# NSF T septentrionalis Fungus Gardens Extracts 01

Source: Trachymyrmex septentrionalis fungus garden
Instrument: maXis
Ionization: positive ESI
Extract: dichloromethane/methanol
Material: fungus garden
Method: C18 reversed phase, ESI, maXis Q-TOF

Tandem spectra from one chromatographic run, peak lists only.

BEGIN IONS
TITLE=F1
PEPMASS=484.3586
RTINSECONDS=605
207.121 132
220.111 999
221.114 221
246.092 52
484.356 45
END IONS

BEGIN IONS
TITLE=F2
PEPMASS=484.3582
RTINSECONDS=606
175.017 135
177.119 92
182.004 104
185.142 105
207.122 202
217.045 104
220.112 999
221.113 513
238.254 104
245.103 109
311.297 168
313.062 93
317.001 115
399.414 104
403.342 100
424.290 107
438.287 106
446.344 104
447.420 114
464.384 454
465.387 201
466.420 126
END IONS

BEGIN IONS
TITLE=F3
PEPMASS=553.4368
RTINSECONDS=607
191.143 999
192.151 89
299.260 126
313.284 54
END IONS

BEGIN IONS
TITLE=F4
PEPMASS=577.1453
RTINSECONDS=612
187.112 462
188.116 75
215.179 119
229.157 63
243.175 311
244.177 51
261.130 126
354.097 230
382.164 56
410.160 999
411.162 279
412.156 127
577.146 64
END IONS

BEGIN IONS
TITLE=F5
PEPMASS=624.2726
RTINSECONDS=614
170.972 48
211.055 46
284.926 144
286.922 39
303.234 51
305.072 88
327.087 46
345.158 54
361.140 294
362.141 51
368.353 41
379.140 51
417.199 242
418.108 54
418.206 70
512.145 203
513.161 51
568.208 949
569.210 213
570.216 80
622.032 119
624.273 999
END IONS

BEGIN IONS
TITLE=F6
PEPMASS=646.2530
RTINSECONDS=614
194.057 45
211.060 54
215.045 206
226.134 48
227.108 53
276.163 108
286.145 95
292.149 45
304.153 125
305.160 88
309.088 79
322.165 92
327.098 57
379.152 54
380.150 52
384.203 45
406.218 81
447.298 46
462.280 76
491.348 57
536.359 49
646.255 999
END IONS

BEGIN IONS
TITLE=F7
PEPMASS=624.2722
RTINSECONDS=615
191.150 39
211.063 39
239.099 37
299.258 36
305.075 38
341.022 38
345.159 51
346.160 34
361.138 265
362.146 61
379.149 47
380.051 55
417.199 76
439.206 62
512.143 329
568.210 601
569.208 301
570.204 115
571.225 75
621.416 52
622.024 114
624.271 999
END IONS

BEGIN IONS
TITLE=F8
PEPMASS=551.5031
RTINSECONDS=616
191.144 478
207.105 113
225.109 110
258.007 112
291.089 124
296.260 142
312.193 124
313.285 110
334.224 105
353.322 127
356.140 164
357.207 102
368.393 106
391.196 101
405.213 118
407.178 124
498.436 116
500.238 102
504.471 107
532.353 152
549.231 134
551.497 999
END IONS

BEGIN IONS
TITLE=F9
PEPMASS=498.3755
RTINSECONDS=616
207.117 999
207.175 115
208.118 210
209.126 116
213.157 138
215.144 145
217.061 115
224.057 139
240.099 136
240.238 112
241.104 205
254.250 135
312.178 140
335.152 147
347.255 107
351.309 105
385.359 101
410.157 213
413.219 114
446.229 111
478.234 123
496.493 107
END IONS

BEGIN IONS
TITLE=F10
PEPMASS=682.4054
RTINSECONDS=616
225.116 58
277.115 72
299.064 47
387.117 61
443.180 575
444.184 112
445.192 56
495.265 58
499.245 319
500.251 140
552.329 68
555.307 153
556.309 114
583.300 999
584.304 611
585.299 201
608.385 55
END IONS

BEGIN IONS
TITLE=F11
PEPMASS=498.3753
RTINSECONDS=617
175.011 100
207.118 999
208.119 231
223.107 120
241.098 123
241.228 82
254.252 73
268.265 137
273.215 89
282.277 180
287.275 65
314.196 67
348.199 84
354.201 70
358.059 69
362.157 53
373.220 51
415.185 88
440.360 54
441.320 40
464.363 48
496.480 48
END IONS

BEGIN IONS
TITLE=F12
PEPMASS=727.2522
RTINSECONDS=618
239.095 47
266.140 53
294.133 189
312.143 51
356.111 86
560.265 999
561.267 308
562.268 187
589.510 40
END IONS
